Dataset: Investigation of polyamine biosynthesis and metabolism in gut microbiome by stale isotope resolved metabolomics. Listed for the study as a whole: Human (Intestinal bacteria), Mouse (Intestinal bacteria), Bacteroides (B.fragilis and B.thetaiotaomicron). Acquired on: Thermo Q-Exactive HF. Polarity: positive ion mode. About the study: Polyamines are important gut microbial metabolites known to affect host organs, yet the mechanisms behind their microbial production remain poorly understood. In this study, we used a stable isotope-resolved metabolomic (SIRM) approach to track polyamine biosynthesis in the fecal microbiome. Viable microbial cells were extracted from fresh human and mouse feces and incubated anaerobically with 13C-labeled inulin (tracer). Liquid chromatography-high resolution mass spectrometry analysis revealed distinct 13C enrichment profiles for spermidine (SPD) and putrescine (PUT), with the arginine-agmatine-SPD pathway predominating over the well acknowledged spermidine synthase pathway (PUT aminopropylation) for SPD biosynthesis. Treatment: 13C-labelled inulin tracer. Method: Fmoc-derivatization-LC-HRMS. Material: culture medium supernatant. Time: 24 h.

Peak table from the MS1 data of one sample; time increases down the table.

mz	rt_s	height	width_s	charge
300.060	1286	5.2e5	2	-
91.039	1286	2.0e6	5	-
136.021	1286	8.7e5	5	-
106.992	1288	1.2e6	3	-
79.055	1289	2.0e6	3	-
87.081	1289	9.1e5	7	-
111.117	1289	6.0e5	7	-
93.070	1291	6.4e5	8	-
101.096	1291	2.1e6	3	1
79.055	1292	2.7e6	2	-
137.132	1292	1.3e6	9	-
106.992	1292	1.0e6	2	-
127.112	1292	7.4e5	11	-
140.951	1293	7.7e5	8	-
91.039	1294	2.8e6	12	-
148.977	1294	4.6e5	6	-
371.100	1296	2.9e6	7	-
81.070	1296	2.9e6	15	-
298.081	1296	9.3e5	2	-
391.283	1296	7.0e5	10	1
136.021	1297	1.3e6	7	-
106.992	1297	1.2e6	2	-
130.966	1297	1.1e6	15	-
99.512	1297	1.0e6	2	-
143.959	1297	9.4e5	5	-
93.070	1297	8.7e5	3	-
141.958	1297	4.9e5	16	-
282.049	1298	6.3e5	2	-
131.162	1302	1.1e6	20	-
137.132	1302	1.5e6	1	-
139.111	1302	1.4e6	1	-
92.062	1302	1.1e6	1	-
93.070	1302	1.1e6	3	-
95.086	1302	8.6e5	1	-
90.055	1302	7.5e5	3	-
146.961	1302	6.4e5	7	-
106.078	1302	5.1e5	1	-
101.096	1303	2.3e6	4	1
83.086	1303	1.5e6	3	-
130.966	1303	1.2e6	7	-
109.101	1303	8.7e5	4	-
176.972	1303	8.2e5	2	-
81.045	1304	1.0e6	6	-
101.071	1304	6.1e5	3	-
76.040	1304	4.7e5	3	-
136.021	1305	1.7e6	4	-
139.112	1305	1.6e6	6	-
205.086	1305	1.5e6	11	-
87.081	1305	1.4e6	5	-
141.958	1307	3.1e6	7	1
90.055	1307	1.0e6	2	-
87.092	1307	5.8e5	2	-
85.076	1307	4.9e5	2	-
115.964	1308	1.1e6	4	-
159.969	1308	1.0e6	5	-
83.086	1308	1.7e6	2	1
137.132	1308	1.7e6	4	-
87.081	1308	1.5e6	8	1
93.070	1308	1.4e6	2	-
298.081	1308	1.3e6	6	-
107.086	1308	1.8e6	7	-
85.065	1308	1.6e6	10	1
143.143	1308	1.3e6	21	1
300.060	1308	1.2e6	8	-
95.086	1308	1.1e6	9	1
225.042	1308	1.1e6	7	-
299.078	1308	9.9e5	6	-
123.117	1308	9.2e5	15	-
75.045	1308	5.0e5	6	-
136.021	1309	1.9e6	4	-
92.062	1309	1.4e6	2	-
301.058	1309	1.0e6	3	-
391.283	1309	9.6e5	6	1
124.087	1309	7.6e5	5	-
106.078	1309	7.1e5	2	-
130.008	1309	1.5e6	2	-
100.510	1309	1.3e6	2	-
120.024	1309	7.7e5	3	-
117.959	1309	7.2e5	2	-
143.959	1311	9.1e5	3	-
107.086	1311	1.5e6	3	-
115.112	1311	1.9e6	12	-
136.021	1311	1.8e6	2	-
129.127	1311	1.7e6	30	1
83.086	1311	1.6e6	3	-
298.081	1311	1.3e6	2	-
92.062	1311	1.3e6	2	-
119.086	1311	8.5e5	21	-
106.078	1311	6.2e5	2	-
102.063	1311	6.0e5	28	-
161.096	1311	5.4e5	30	-
300.060	1312	1.2e6	2	-
301.058	1312	8.5e5	2	-
279.159	1312	2.8e6	2	-
299.078	1312	1.0e6	2	1
113.964	1312	3.1e6	12	-
83.086	1312	1.6e6	4	-
111.117	1312	1.1e6	25	1
159.969	1312	1.1e6	3	-
97.065	1312	7.0e5	33	-
